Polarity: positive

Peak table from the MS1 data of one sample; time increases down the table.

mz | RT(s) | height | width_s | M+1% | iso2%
677.676 | 973 | 3.6e1 | 5 | - | -
528.563 | 973 | 3.2e1 | 5 | - | -
616.586 | 974 | 8.8e1 | 9 | - | -
509.469 | 974 | 8.1e1 | 5 | - | -
521.485 | 974 | 8.0e1 | 4 | - | -
593.583 | 974 | 7.3e1 | 6 | - | -
644.497 | 974 | 5.5e1 | 10 | - | -
564.435 | 974 | 5.1e1 | 5 | - | -
349.288 | 974 | 4.3e1 | 4 | - | -
512.413 | 974 | 1.1e2 | 10 | - | -
636.638 | 974 | 8.3e1 | 8 | - | -
490.417 | 974 | 7.7e1 | 7 | - | -
421.355 | 974 | 7.5e1 | 23 | - | -
448.378 | 974 | 6.3e1 | 7 | - | -
470.468 | 974 | 5.0e1 | 3 | - | -
588.414 | 974 | 3.2e1 | 5 | - | -
549.506 | 975 | 1.1e2 | 15 | - | -
634.623 | 975 | 1.0e2 | 5 | - | -
546.498 | 975 | 1.0e2 | 9 | - | -
527.434 | 975 | 9.4e1 | 7 | - | -
585.499 | 975 | 7.5e1 | 5 | - | -
434.372 | 975 | 5.1e1 | 6 | - | -
663.646 | 975 | 4.9e1 | 6 | - | -
497.398 | 975 | 4.7e1 | 4 | - | -
284.296 | 975 | 3.0e1 | 6 | - | -
423.356 | 975 | 1.1e2 | 11 | - | -
502.420 | 975 | 7.1e1 | 6 | - | -
397.345 | 975 | 6.8e1 | 9 | - | -
291.255 | 975 | 6.0e1 | 38 | - | -
533.369 | 975 | 5.6e1 | 5 | - | -
569.594 | 975 | 4.6e1 | 3 | - | -
678.261 | 975 | 3.6e1 | 5 | - | -
447.359 | 976 | 1.0e2 | 11 | - | -
632.601 | 976 | 9.5e1 | 10 | - | -
616.576 | 976 | 9.4e1 | 12 | - | -
380.324 | 976 | 9.2e1 | 18 | - | -
422.374 | 976 | 7.6e1 | 4 | - | -
273.167 | 976 | 7.0e1 | 10 | - | -
613.519 | 976 | 6.9e1 | 3 | - | -
674.662 | 976 | 5.9e1 | 3 | - | -
365.290 | 976 | 5.6e1 | 10 | - | -
494.821 | 976 | 3.3e1 | 5 | - | -
686.196 | 976 | 3.3e1 | 4 | - | -
557.454 | 976 | 1.1e2 | 4 | - | -
532.484 | 976 | 9.8e1 | 10 | - | -
616.474 | 976 | 8.3e1 | 6 | - | -
650.656 | 976 | 8.1e1 | 17 | 48 | -
660.648 | 976 | 7.7e1 | 9 | - | -
547.494 | 976 | 7.4e1 | 4 | - | -
489.338 | 976 | 6.9e1 | 5 | - | -
433.347 | 976 | 6.4e1 | 7 | - | -
313.236 | 976 | 6.2e1 | 7 | - | -
658.637 | 976 | 5.2e1 | 6 | - | -
103.958 | 976 | 4.9e1 | 86 | - | -
141.959 | 976 | 4.0e1 | 11 | - | -
760.598 | 976 | 3.7e1 | 6 | - | -
537.507 | 977 | 9.9e1 | 5 | - | -
560.514 | 977 | 9.6e1 | 9 | - | -
391.297 | 977 | 8.9e1 | 4 | - | -
478.430 | 977 | 7.5e1 | 10 | - | -
393.324 | 977 | 4.5e1 | 4 | - | -
804.620 | 977 | 2.9e1 | 4 | - | -
546.490 | 977 | 1.1e2 | 13 | - | -
579.557 | 977 | 1.0e2 | 6 | - | -
527.439 | 977 | 1.0e2 | 4 | - | -
494.460 | 977 | 1.0e2 | 11 | - | -
501.401 | 977 | 8.2e1 | 9 | - | -
490.425 | 977 | 7.3e1 | 14 | - | -
583.488 | 977 | 6.8e1 | 12 | - | -
596.507 | 977 | 6.0e1 | 4 | - | -
355.296 | 977 | 5.9e1 | 13 | - | -
429.320 | 977 | 5.6e1 | 3 | - | -
744.585 | 977 | 4.9e1 | 9 | - | -
389.282 | 977 | 4.8e1 | 6 | - | -
402.289 | 977 | 4.7e1 | 4 | - | -
223.988 | 977 | 3.3e1 | 4 | - | -
611.194 | 977 | 3.0e1 | 6 | - | -
642.212 | 978 | 1.0e2 | 4 | 55 | -
636.639 | 978 | 9.6e1 | 9 | - | -
530.452 | 978 | 7.3e1 | 3 | - | -
492.438 | 978 | 6.8e1 | 3 | - | -
539.430 | 978 | 4.8e1 | 2 | - | -
618.584 | 978 | 1.1e2 | 5 | - | -
554.565 | 978 | 1.1e2 | 12 | - | -
596.611 | 978 | 8.4e1 | 19 | - | -
544.471 | 978 | 6.9e1 | 15 | - | -
453.414 | 978 | 6.2e1 | 3 | - | -
486.396 | 978 | 6.0e1 | 8 | - | -
371.100 | 978 | 5.9e1 | 4 | - | -
664.668 | 978 | 5.5e1 | 3 | - | -
382.340 | 978 | 4.7e1 | 10 | - | -
349.290 | 978 | 4.4e1 | 3 | - | -
378.312 | 978 | 3.8e1 | 6 | - | -
634.612 | 979 | 1.1e2 | 7 | - | -
425.377 | 979 | 8.9e1 | 11 | - | -
435.365 | 979 | 8.8e1 | 40 | - | -
476.415 | 979 | 6.8e1 | 9 | - | -
398.368 | 979 | 5.7e1 | 4 | - | -
609.615 | 979 | 5.0e1 | 5 | - | -
456.445 | 979 | 4.7e1 | 3 | - | -
322.297 | 979 | 4.1e1 | 13 | - | -
105.957 | 979 | 3.1e1 | 3 | - | -
508.473 | 979 | 1.1e2 | 4 | - | -
535.488 | 979 | 9.8e1 | 4 | - | -
506.465 | 979 | 9.0e1 | 3 | - | -
423.363 | 979 | 8.9e1 | 7 | - | -
461.379 | 979 | 8.7e1 | 17 | - | -
516.448 | 979 | 6.8e1 | 9 | - | -
715.604 | 979 | 5.9e1 | 6 | - | -
433.352 | 979 | 5.3e1 | 6 | - | -
701.562 | 979 | 5.1e1 | 5 | - | -
365.297 | 979 | 4.8e1 | 8 | - | -
353.293 | 979 | 4.4e1 | 5 | - | -
610.187 | 979 | 4.3e1 | 10 | - | -
645.627 | 979 | 3.6e1 | 6 | - | -
477.411 | 980 | 1.0e2 | 31 | - | -
441.369 | 980 | 1.0e2 | 5 | - | -
575.519 | 980 | 8.6e1 | 7 | - | -
599.507 | 980 | 8.3e1 | 13 | - | -
567.568 | 980 | 6.7e1 | 8 | - | -
660.509 | 980 | 6.2e1 | 5 | - | -
672.534 | 980 | 5.8e1 | 3 | - | -
409.358 | 980 | 5.4e1 | 18 | - | -
413.287 | 980 | 5.2e1 | 5 | - | -
195.124 | 980 | 3.7e1 | 16 | - | -
223.991 | 980 | 3.5e1 | 6 | - | -
702.544 | 980 | 1.0e2 | 7 | 67 | -
616.471 | 980 | 8.8e1 | 14 | - | -
593.572 | 980 | 8.4e1 | 4 | - | -
659.522 | 980 | 7.4e1 | 5 | - | -
512.522 | 980 | 6.3e1 | 6 | - | -
363.293 | 980 | 4.9e1 | 8 | - | -
596.604 | 981 | 1.0e2 | 3 | - | -
527.429 | 981 | 9.6e1 | 5 | - | -
496.478 | 981 | 9.1e1 | 8 | - | -
466.415 | 981 | 9.0e1 | 7 | - | -
380.332 | 981 | 8.7e1 | 5 | - | -
577.533 | 981 | 8.6e1 | 5 | - | -
273.170 | 981 | 8.3e1 | 5 | - | -
561.507 | 981 | 7.9e1 | 6 | - | -
448.381 | 981 | 7.4e1 | 8 | - | -
217.106 | 981 | 6.9e1 | 26 | - | -
969.678 | 981 | 6.8e1 | 7 | 71 | -
676.657 | 981 | 6.5e1 | 7 | - | -
426.400 | 981 | 6.3e1 | 6 | - | -
215.126 | 981 | 3.8e1 | 22 | - | -
618.595 | 981 | 1.1e2 | 15 | - | -
620.605 | 981 | 1.0e2 | 7 | - | -
443.336 | 981 | 9.6e1 | 22 | - | -
495.458 | 981 | 8.8e1 | 19 | - | -
394.347 | 981 | 7.6e1 | 42 | - | -
462.401 | 981 | 7.2e1 | 18 | - | -
540.447 | 981 | 6.9e1 | 5 | - | -
541.442 | 981 | 6.8e1 | 11 | - | -
698.593 | 981 | 6.1e1 | 3 | - | -
457.352 | 981 | 5.9e1 | 13 | - | -
470.465 | 981 | 4.8e1 | 3 | - | -
364.324 | 981 | 3.2e1 | 4 | - | -
716.724 | 981 | 2.9e1 | 6 | - | -
493.445 | 982 | 9.4e1 | 36 | - | -
422.374 | 982 | 9.0e1 | 17 | - | -
518.460 | 982 | 8.0e1 | 12 | - | -
640.577 | 982 | 7.3e1 | 8 | - | -
674.510 | 982 | 6.7e1 | 7 | - | -
964.730 | 982 | 6.6e1 | 6 | 65 | -
102.093 | 982 | 4.5e1 | 6 | - | -
403.303 | 982 | 4.0e1 | 4 | - | -
609.508 | 982 | 3.9e1 | 4 | - | -
978.755 | 982 | 3.7e1 | 3 | - | -
503.424 | 982 | 8.8e1 | 5 | - | -
700.586 | 982 | 8.7e1 | 3 | - | -
565.551 | 982 | 8.7e1 | 4 | - | -
463.399 | 982 | 8.5e1 | 8 | - | -
533.477 | 982 | 8.5e1 | 13 | - | -
530.446 | 982 | 8.3e1 | 4 | - | -
429.316 | 982 | 6.6e1 | 11 | - | -
641.542 | 982 | 6.4e1 | 5 | - | -
596.509 | 982 | 5.6e1 | 13 | - | -
678.678 | 982 | 5.3e1 | 6 | - | -
392.302 | 982 | 5.2e1 | 4 | - | -
407.339 | 982 | 5.1e1 | 13 | - | -
621.421 | 982 | 4.9e1 | 11 | - | -
338.348 | 982 | 3.5e1 | 3 | - | -
925.653 | 983 | 1.0e2 | 8 | 54 | -
481.445 | 983 | 8.9e1 | 13 | - | -
475.398 | 983 | 8.8e1 | 20 | - | -
579.567 | 983 | 7.9e1 | 5 | - | -
644.619 | 983 | 6.7e1 | 4 | - | -
610.632 | 983 | 5.2e1 | 3 | - | -
349.292 | 983 | 5.0e1 | 4 | - | -
941.625 | 983 | 4.4e1 | 4 | - | -
243.887 | 983 | 3.1e1 | 7 | - | -
508.476 | 983 | 1.1e2 | 25 | - | -
628.529 | 983 | 1.0e2 | 3 | - | -
459.354 | 983 | 9.4e1 | 17 | - | -
601.518 | 983 | 9.0e1 | 3 | - | -
465.412 | 983 | 7.7e1 | 4 | - | -
439.398 | 983 | 7.1e1 | 4 | - | -
368.312 | 983 | 5.9e1 | 12 | - | -
420.359 | 983 | 5.0e1 | 11 | - | -
